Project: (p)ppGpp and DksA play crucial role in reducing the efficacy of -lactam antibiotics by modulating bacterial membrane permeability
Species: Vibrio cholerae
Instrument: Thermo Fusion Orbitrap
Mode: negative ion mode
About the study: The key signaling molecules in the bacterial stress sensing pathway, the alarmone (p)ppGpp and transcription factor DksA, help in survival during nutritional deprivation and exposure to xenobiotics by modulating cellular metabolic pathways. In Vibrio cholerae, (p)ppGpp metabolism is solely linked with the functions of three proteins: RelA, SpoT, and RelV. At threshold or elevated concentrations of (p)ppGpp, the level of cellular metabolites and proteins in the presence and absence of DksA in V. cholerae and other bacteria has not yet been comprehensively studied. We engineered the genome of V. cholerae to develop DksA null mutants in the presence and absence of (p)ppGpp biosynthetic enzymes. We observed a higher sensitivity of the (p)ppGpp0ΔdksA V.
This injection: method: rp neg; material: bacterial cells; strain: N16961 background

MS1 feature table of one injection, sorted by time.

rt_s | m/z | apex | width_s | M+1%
622 | 295.7942 | 1.2e4 | 9 | -
622 | 297.2128 | 1.2e4 | 11 | -
622 | 562.9940 | 6.3e3 | 14 | -
622 | 635.0144 | 5.5e3 | 14 | -
622 | 333.0180 | 5.2e3 | 9 | -
624 | 382.1307 | 1.5e4 | 9 | -
624 | 986.6536 | 8.5e3 | 9 | -
624 | 427.1110 | 5.8e3 | 9 | -
624 | 331.0021 | 5.5e3 | 20 | -
624 | 186.9988 | 4.9e3 | 9 | -
626 | 297.2162 | 1.9e4 | 12 | -
626 | 433.1279 | 1.9e4 | 12 | -
626 | 355.1117 | 1.2e4 | 9 | -
626 | 321.1531 | 1.2e4 | 21 | -
626 | 452.2784 | 6.5e3 | 9 | -
627 | 271.0013 | 1.1e4 | 36 | -
627 | 91.0138 | 8.1e3 | 25 | -
627 | 779.5196 | 8.0e3 | 39 | -
627 | 481.0125 | 6.9e3 | 12 | -
627 | 265.0107 | 6.1e3 | 32 | -
627 | 178.9936 | 5.6e3 | 20 | -
629 | 678.4721 | 2.9e4 | 12 | 28
629 | 813.4901 | 2.6e4 | 64 | 44
629 | 279.0071 | 8.2e3 | 97 | -
629 | 550.9949 | 6.4e3 | 11 | -
629 | 680.9983 | 6.2e3 | 11 | -
629 | 620.9981 | 6.0e3 | 9 | -
629 | 157.0505 | 5.8e3 | 63 | -
629 | 221.0043 | 4.9e3 | 23 | -
631 | 267.1967 | 3.3e4 | 9 | -
631 | 702.4720 | 3.0e4 | 12 | 44
631 | 377.2730 | 1.6e4 | 44 | -
631 | 91.0128 | 1.3e4 | 42 | -
631 | 90.9944 | 1.1e4 | 23 | -
631 | 301.0121 | 7.9e3 | 28 | -
631 | 171.0662 | 6.4e3 | 34 | -
631 | 159.0662 | 5.5e3 | 11 | -
631 | 88.0038 | 5.3e3 | 34 | -
631 | 575.0147 | 4.6e3 | 16 | -
633 | 586.2378 | 3.1e4 | 7 | -
633 | 313.2384 | 2.7e4 | 7 | -
633 | 691.5005 | 2.1e4 | 28 | -
633 | 508.2215 | 1.3e4 | 9 | -
633 | 513.2585 | 1.3e4 | 7 | -
633 | 295.2282 | 1.1e4 | 11 | -
633 | 246.9812 | 6.8e3 | 69 | -
633 | 389.0052 | 6.5e3 | 9 | -
633 | 533.0422 | 5.8e3 | 9 | -
633 | 90.9950 | 5.4e3 | 35 | -
633 | 468.9920 | 4.9e3 | 11 | -
634 | 289.0082 | 8.9e3 | 25 | -
634 | 495.0280 | 6.7e3 | 11 | -
634 | 371.0147 | 6.2e3 | 88 | -
634 | 220.9843 | 5.9e3 | 30 | -
636 | 299.1605 | 2.0e4 | 7 | -
636 | 255.2332 | 1.8e4 | 9 | -
636 | 598.5167 | 1.2e4 | 11 | -
636 | 785.4591 | 9.5e3 | 32 | -
636 | 238.9949 | 9.4e3 | 106 | -
636 | 451.0021 | 8.5e3 | 16 | -
636 | 232.9319 | 7.4e3 | 32 | -
636 | 287.0125 | 7.1e3 | 79 | -
636 | 207.1027 | 7.1e3 | 48 | -
636 | 339.0086 | 6.9e3 | 23 | -
636 | 531.0262 | 6.8e3 | 83 | -
636 | 297.0169 | 5.1e3 | 11 | -
636 | 413.0051 | 4.7e3 | 9 | -
638 | 470.1977 | 1.6e4 | 5 | -
638 | 309.7181 | 1.0e4 | 14 | -
638 | 662.2715 | 9.7e3 | 14 | -
638 | 607.0206 | 5.4e3 | 14 | -
640 | 311.1088 | 1.8e4 | 11 | -
640 | 143.0348 | 5.7e3 | 18 | -
641 | 309.7133 | 3.3e4 | 11 | -
641 | 312.6346 | 3.3e4 | 11 | -
641 | 369.1272 | 9.1e3 | 12 | -
641 | 283.2643 | 7.4e3 | 9 | -
641 | 431.5578 | 6.8e3 | 11 | -
643 | 447.1436 | 2.4e4 | 16 | -
643 | 183.0115 | 2.1e4 | 14 | -
643 | 77.9175 | 1.2e4 | 9 | -
643 | 645.3269 | 8.9e3 | 7 | -
643 | 311.4912 | 7.7e3 | 7 | -
645 | 311.2193 | 3.2e4 | 14 | -
645 | 311.1112 | 1.8e4 | 7 | -
645 | 396.1463 | 1.3e4 | 14 | -
645 | 421.1882 | 1.3e4 | 7 | -
645 | 441.1267 | 8.1e3 | 12 | -
645 | 672.4696 | 5.7e3 | 14 | -
647 | 311.2369 | 2.6e4 | 9 | -
647 | 438.2627 | 8.7e3 | 11 | -
647 | 321.2102 | 7.7e3 | 11 | -
647 | 327.1639 | 5.3e3 | 9 | -
650 | 299.2595 | 2.4e4 | 9 | -
650 | 824.4678 | 2.3e4 | 18 | 52
650 | 674.4766 | 1.8e4 | 18 | 39
650 | 746.4540 | 1.1e4 | 18 | -
650 | 643.4347 | 6.3e3 | 24 | -
650 | 411.0074 | 6.2e3 | 19 | -
650 | 317.0068 | 5.7e3 | 25 | -
650 | 392.9972 | 5.7e3 | 14 | -
652 | 549.2450 | 2.2e4 | 11 | -
652 | 751.4881 | 1.6e4 | 14 | 44
652 | 206.9886 | 8.0e3 | 108 | -
652 | 730.5031 | 7.5e3 | 39 | -
652 | 508.9856 | 5.7e3 | 14 | -
652 | 503.0145 | 5.5e3 | 35 | -
652 | 255.0063 | 5.5e3 | 12 | -
652 | 92.0077 | 5.3e3 | 23 | -
652 | 224.9991 | 4.6e3 | 14 | -
654 | 722.5067 | 1.6e4 | 44 | 31
654 | 182.9885 | 8.5e3 | 30 | -
654 | 543.2132 | 8.5e3 | 35 | -
654 | 374.9895 | 7.2e3 | 12 | -
654 | 389.2101 | 7.2e3 | 44 | -
654 | 399.0088 | 6.7e3 | 47 | -
654 | 433.0482 | 6.2e3 | 18 | -
654 | 221.0043 | 5.7e3 | 31 | -
654 | 655.0015 | 5.4e3 | 9 | -
654 | 495.0082 | 4.4e3 | 18 | -
656 | 606.4142 | 2.0e4 | 9 | -
656 | 387.0262 | 1.9e4 | 97 | -
656 | 464.2784 | 1.7e4 | 14 | -
656 | 810.5274 | 1.5e4 | 30 | 50
656 | 734.5065 | 1.3e4 | 53 | -
656 | 218.9885 | 1.1e4 | 23 | -
656 | 540.9917 | 9.1e3 | 14 | -
656 | 361.0097 | 6.8e3 | 31 | -
656 | 497.0241 | 6.8e3 | 28 | -
656 | 468.9925 | 6.5e3 | 9 | -
656 | 533.0049 | 6.4e3 | 12 | -
656 | 331.0023 | 6.3e3 | 65 | -
656 | 290.9875 | 5.9e3 | 23 | -
656 | 436.9863 | 5.6e3 | 12 | -
656 | 579.0080 | 5.3e3 | 12 | -
656 | 701.0230 | 5.0e3 | 26 | -
657 | 728.4487 | 2.7e4 | 14 | 45
657 | 207.0050 | 6.9e3 | 94 | -
657 | 339.0075 | 5.8e3 | 14 | -
657 | 205.0094 | 5.8e3 | 40 | -
657 | 545.0047 | 5.8e3 | 19 | -
657 | 775.5457 | 5.4e3 | 24 | -
657 | 561.0172 | 5.3e3 | 17 | -
657 | 631.0204 | 5.3e3 | 12 | -
657 | 615.0455 | 5.2e3 | 14 | -
657 | 429.0169 | 4.9e3 | 16 | -
659 | 421.2362 | 2.5e4 | 7 | -
659 | 415.0012 | 8.8e3 | 85 | -
659 | 231.0060 | 5.8e3 | 54 | -
659 | 565.0483 | 5.6e3 | 16 | -
659 | 283.1375 | 4.7e3 | 14 | -
659 | 507.0276 | 4.2e3 | 14 | -
661 | 321.2206 | 2.0e4 | 5 | -
663 | 325.1129 | 2.9e4 | 21 | -
663 | 323.6292 | 2.0e4 | 21 | -
663 | 573.3319 | 1.3e4 | 7 | -
663 | 325.1236 | 9.4e3 | 14 | -
664 | 505.3451 | 5.2e3 | 7 | -
666 | 325.2588 | 2.9e4 | 12 | 21
666 | 325.2395 | 1.6e4 | 12 | -
666 | 81.4214 | 6.4e3 | 8 | -
666 | 663.4243 | 5.6e3 | 14 | -
668 | 461.1591 | 2.4e4 | 14 | -
668 | 325.1303 | 2.0e4 | 14 | -
668 | 325.1172 | 1.5e4 | 10 | -
668 | 410.1621 | 1.3e4 | 8 | -
668 | 323.6349 | 9.9e3 | 10 | -
668 | 505.3325 | 9.8e3 | 7 | -
668 | 326.7451 | 9.0e3 | 10 | -
668 | 233.0044 | 8.9e3 | 95 | -
668 | 666.0601 | 8.4e3 | 7 | -
668 | 647.4567 | 8.1e3 | 28 | -
668 | 826.4837 | 7.6e3 | 10 | -
668 | 269.0019 | 7.5e3 | 93 | -
668 | 90.9955 | 6.9e3 | 14 | -
668 | 455.1421 | 6.7e3 | 12 | -
668 | 341.1793 | 5.8e3 | 8 | -
668 | 509.0045 | 4.9e3 | 14 | -
669 | 325.2540 | 2.2e4 | 15 | 27
669 | 91.0130 | 1.2e4 | 40 | -
669 | 796.5114 | 1.1e4 | 17 | 63
669 | 152.9968 | 7.8e3 | 101 | -
669 | 295.1375 | 6.0e3 | 12 | -
669 | 142.0508 | 4.0e3 | 12 | -
671 | 678.4727 | 1.4e4 | 7 | -
671 | 232.9319 | 7.0e3 | 60 | -
671 | 186.9988 | 6.9e3 | 67 | -
671 | 159.0662 | 5.9e3 | 30 | -
671 | 439.1649 | 5.8e3 | 12 | -
673 | 369.2201 | 2.9e4 | 8 | -
673 | 815.5065 | 1.2e4 | 33 | 49
673 | 685.4815 | 1.1e4 | 37 | -
673 | 252.9907 | 8.1e3 | 99 | -
673 | 178.9937 | 7.1e3 | 19 | -
673 | 447.0274 | 6.1e3 | 10 | -
673 | 445.0116 | 5.3e3 | 19 | -
673 | 649.0113 | 5.0e3 | 11 | -
675 | 733.5029 | 2.4e4 | 46 | -
675 | 435.2107 | 1.6e4 | 11 | -
675 | 665.4406 | 1.5e4 | 33 | 38
675 | 465.3046 | 8.0e3 | 23 | -
675 | 702.4330 | 7.4e3 | 11 | -
675 | 447.0075 | 7.2e3 | 62 | -
675 | 285.0169 | 6.8e3 | 40 | -
675 | 349.0132 | 6.7e3 | 47 | -
675 | 274.9926 | 5.7e3 | 30 | -
675 | 392.9980 | 5.2e3 | 14 | -
676 | 250.9950 | 1.3e4 | 99 | -
676 | 173.0031 | 8.4e3 | 79 | -
676 | 567.0074 | 7.5e3 | 47 | -
676 | 468.9929 | 7.1e3 | 19 | -
676 | 471.0079 | 6.1e3 | 33 | -
676 | 533.0420 | 6.1e3 | 46 | -
676 | 577.0314 | 6.1e3 | 54 | -
676 | 655.0015 | 5.5e3 | 39 | -
676 | 237.0357 | 5.4e3 | 19 | -
676 | 145.9234 | 5.4e3 | 16 | -
676 | 543.0082 | 5.4e3 | 25 | -
676 | 406.9955 | 5.2e3 | 23 | -
676 | 631.0030 | 5.1e3 | 25 | -
678 | 353.2157 | 2.7e4 | 43 | -
678 | 676.4565 | 2.4e4 | 11 | 43
678 | 307.1951 | 2.0e4 | 9 | -
678 | 320.9981 | 1.3e4 | 76 | -
678 | 218.9886 | 1.1e4 | 26 | -
678 | 431.0155 | 8.2e3 | 62 | -
678 | 773.4704 | 7.5e3 | 14 | -
678 | 337.0094 | 7.5e3 | 83 | -
678 | 314.9883 | 6.8e3 | 46 | -
678 | 347.0136 | 6.8e3 | 35 | -
678 | 463.0020 | 6.3e3 | 29 | -
678 | 561.0175 | 6.2e3 | 27 | -
678 | 236.9957 | 5.8e3 | 38 | -
678 | 380.9989 | 5.4e3 | 17 | -
678 | 317.0030 | 5.3e3 | 19 | -
678 | 306.9825 | 5.2e3 | 28 | -
678 | 409.0110 | 5.2e3 | 30 | -
678 | 547.0022 | 4.4e3 | 16 | -
680 | 294.9823 | 1.7e4 | 74 | -
680 | 338.9886 | 1.1e4 | 115 | -
680 | 674.4772 | 1.0e4 | 19 | -
680 | 517.0106 | 9.1e3 | 67 | -
680 | 146.9873 | 8.6e3 | 99 | -
680 | 420.9920 | 8.6e3 | 63 | -
680 | 651.0265 | 8.1e3 | 44 | -
680 | 548.9997 | 8.0e3 | 53 | -
680 | 645.0188 | 7.6e3 | 34 | -
680 | 329.0036 | 7.2e3 | 37 | -
680 | 242.9863 | 6.9e3 | 44 | -
680 | 633.0361 | 6.7e3 | 49 | -
680 | 665.0060 | 6.6e3 | 27 | -
680 | 563.0326 | 6.3e3 | 39 | -
680 | 733.0298 | 6.1e3 | 14 | -
680 | 381.0192 | 6.0e3 | 34 | -
680 | 503.0148 | 5.8e3 | 14 | -
680 | 598.9968 | 5.4e3 | 16 | -
680 | 236.9793 | 5.4e3 | 24 | -
682 | 283.0013 | 1.0e4 | 117 | -
682 | 356.9991 | 9.6e3 | 69 | -
682 | 210.9999 | 7.3e3 | 81 | -
682 | 470.9888 | 7.2e3 | 16 | -
682 | 583.0021 | 6.8e3 | 48 | -
682 | 208.9843 | 6.5e3 | 106 | -
682 | 525.0176 | 6.4e3 | 9 | -
682 | 663.0093 | 5.9e3 | 23 | -
682 | 518.9896 | 5.9e3 | 14 | -
682 | 519.0080 | 5.8e3 | 18 | -
682 | 596.9983 | 5.7e3 | 23 | -
682 | 513.0358 | 5.3e3 | 28 | -
682 | 387.1148 | 5.0e3 | 19 | -
682 | 443.0146 | 4.9e3 | 17 | -
683 | 704.4875 | 9.3e3 | 51 | -
683 | 144.0665 | 7.1e3 | 61 | -
683 | 497.0242 | 6.8e3 | 16 | -
683 | 439.0021 | 6.6e3 | 7 | -
683 | 481.0294 | 6.2e3 | 69 | -
683 | 436.9864 | 6.1e3 | 16 | -
683 | 396.9915 | 6.1e3 | 23 | -
683 | 511.0019 | 5.4e3 | 36 | -
683 | 629.0243 | 5.2e3 | 42 | -
683 | 673.4820 | 4.7e3 | 19 | -
685 | 368.9996 | 1.3e4 | 76 | -
685 | 254.9899 | 1.2e4 | 74 | -
685 | 693.3261 | 1.2e4 | 27 | -
685 | 683.7100 | 1.1e4 | 27 | -
685 | 306.9986 | 9.3e3 | 71 | -
685 | 182.9886 | 7.8e3 | 27 | -
685 | 426.9824 | 7.2e3 | 63 | -
685 | 432.9919 | 7.2e3 | 62 | -
685 | 497.0048 | 6.5e3 | 51 | -
685 | 389.0052 | 6.5e3 | 69 | -
685 | 437.0036 | 6.4e3 | 35 | -
685 | 683.0330 | 6.1e3 | 35 | -
685 | 466.9963 | 5.6e3 | 25 | -
685 | 411.0076 | 5.4e3 | 32 | -
685 | 297.0169 | 4.8e3 | 20 | -
687 | 659.4662 | 1.3e4 | 46 | -
687 | 688.2806 | 8.7e3 | 12 | -
687 | 563.0153 | 8.2e3 | 39 | -
689 | 407.1876 | 2.6e4 | 23 | 28
689 | 224.9957 | 8.7e3 | 108 | -
689 | 789.4208 | 8.7e3 | 32 | -
689 | 354.2192 | 7.4e3 | 30 | -
689 | 495.0081 | 6.0e3 | 32 | -
689 | 428.9982 | 5.3e3 | 20 | -
690 | 730.5036 | 1.5e4 | 23 | 41
690 | 662.4668 | 1.5e4 | 20 | -
690 | 672.4704 | 1.1e4 | 55 | -
690 | 688.2693 | 1.0e4 | 27 | -
690 | 399.0099 | 8.6e3 | 25 | -
690 | 615.0086 | 7.2e3 | 41 | -
690 | 493.0114 | 7.1e3 | 21 | -
690 | 348.9928 | 6.2e3 | 67 | -
690 | 322.9775 | 4.9e3 | 12 | -
690 | 751.0200 | 4.6e3 | 12 | -
690 | 609.0378 | 4.4e3 | 12 | -
692 | 619.4348 | 1.7e4 | 43 | -
692 | 218.9882 | 1.4e4 | 11 | -
692 | 354.9835 | 9.1e3 | 78 | -
692 | 613.0124 | 8.9e3 | 39 | -
692 | 256.9856 | 8.4e3 | 74 | -
692 | 688.7202 | 8.0e3 | 16 | -
692 | 535.0012 | 7.2e3 | 42 | -
692 | 367.0033 | 7.2e3 | 39 | -
692 | 622.9952 | 6.5e3 | 25 | -
692 | 221.0043 | 5.6e3 | 7 | -
692 | 639.0277 | 5.5e3 | 18 | -
692 | 632.9996 | 5.4e3 | 14 | -
694 | 435.2519 | 3.1e4 | 7 | -
694 | 303.2001 | 2.1e4 | 12 | -
694 | 335.0137 | 1.2e4 | 74 | -
694 | 230.9862 | 1.0e4 | 72 | -
694 | 597.0180 | 8.1e3 | 39 | -
694 | 267.0100 | 7.9e3 | 47 | -
694 | 540.9919 | 7.8e3 | 42 | -
694 | 287.0326 | 7.6e3 | 95 | -
694 | 285.0007 | 7.4e3 | 16 | -
694 | 627.0283 | 6.3e3 | 27 | -
694 | 290.9875 | 5.8e3 | 9 | -
694 | 267.1439 | 5.2e3 | 16 | -
696 | 788.4178 | 1.7e4 | 27 | -
696 | 162.9987 | 1.3e4 | 72 | -
696 | 435.0073 | 9.7e3 | 55 | -
696 | 529.0109 | 7.4e3 | 42 | -
696 | 388.9856 | 7.3e3 | 90 | -
696 | 449.0060 | 6.8e3 | 48 | -
696 | 220.9844 | 6.8e3 | 18 | -
696 | 480.9926 | 6.6e3 | 16 | -
696 | 550.9956 | 6.1e3 | 30 | -
698 | 367.2314 | 2.6e4 | 16 | 22
698 | 440.1510 | 1.8e4 | 11 | -
698 | 255.0263 | 1.2e4 | 113 | -
698 | 286.9963 | 1.1e4 | 76 | -
698 | 419.0324 | 1.0e4 | 69 | -
698 | 418.9961 | 9.0e3 | 55 | -
698 | 416.9998 | 8.5e3 | 67 | -
698 | 481.0124 | 7.8e3 | 76 | -
698 | 429.0170 | 7.4e3 | 23 | -
698 | 803.4764 | 7.4e3 | 27 | -
698 | 340.9842 | 7.3e3 | 94 | -
698 | 301.0119 | 7.0e3 | 60 | -
698 | 265.0107 | 6.8e3 | 39 | -
698 | 772.4537 | 6.8e3 | 18 | -
698 | 701.0236 | 6.6e3 | 23 | -
698 | 477.0177 | 6.4e3 | 23 | -
698 | 516.9938 | 6.2e3 | 16 | -
698 | 575.0149 | 5.7e3 | 37 | -
698 | 235.0000 | 5.6e3 | 62 | -
698 | 591.0095 | 5.3e3 | 12 | -
698 | 186.9824 | 4.2e3 | 20 | -
699 | 353.1428 | 3.2e4 | 7 | -
699 | 253.2174 | 2.8e4 | 7 | -
699 | 155.0097 | 1.6e4 | 41 | -
699 | 337.0295 | 1.6e4 | 69 | -
699 | 305.0232 | 1.5e4 | 122 | -
699 | 136.8915 | 1.2e4 | 14 | -
699 | 268.9857 | 1.2e4 | 122 | -
699 | 262.9924 | 1.0e4 | 72 | -
699 | 383.0150 | 9.1e3 | 78 | -
699 | 451.0021 | 8.7e3 | 69 | -
699 | 344.9791 | 8.6e3 | 74 | -
699 | 417.0168 | 8.5e3 | 104 | -
699 | 451.0387 | 8.4e3 | 99 | -
699 | 269.0057 | 7.9e3 | 99 | -
699 | 319.0387 | 7.4e3 | 88 | -
699 | 468.9927 | 7.3e3 | 16 | -
699 | 545.0248 | 6.8e3 | 25 | -
699 | 401.0419 | 6.6e3 | 40 | -
699 | 299.0163 | 6.3e3 | 23 | -
699 | 545.0421 | 6.2e3 | 19 | -
699 | 445.0115 | 5.8e3 | 21 | -
699 | 471.0080 | 5.6e3 | 16 | -
699 | 234.9836 | 5.5e3 | 20 | -
701 | 180.9893 | 2.3e4 | 81 | -
701 | 293.1759 | 1.9e4 | 18 | -
701 | 218.9888 | 1.5e4 | 23 | -
701 | 132.9424 | 1.3e4 | 39 | -
701 | 452.9980 | 1.0e4 | 94 | -
701 | 433.0116 | 1.0e4 | 71 | -
701 | 288.9919 | 9.4e3 | 81 | -
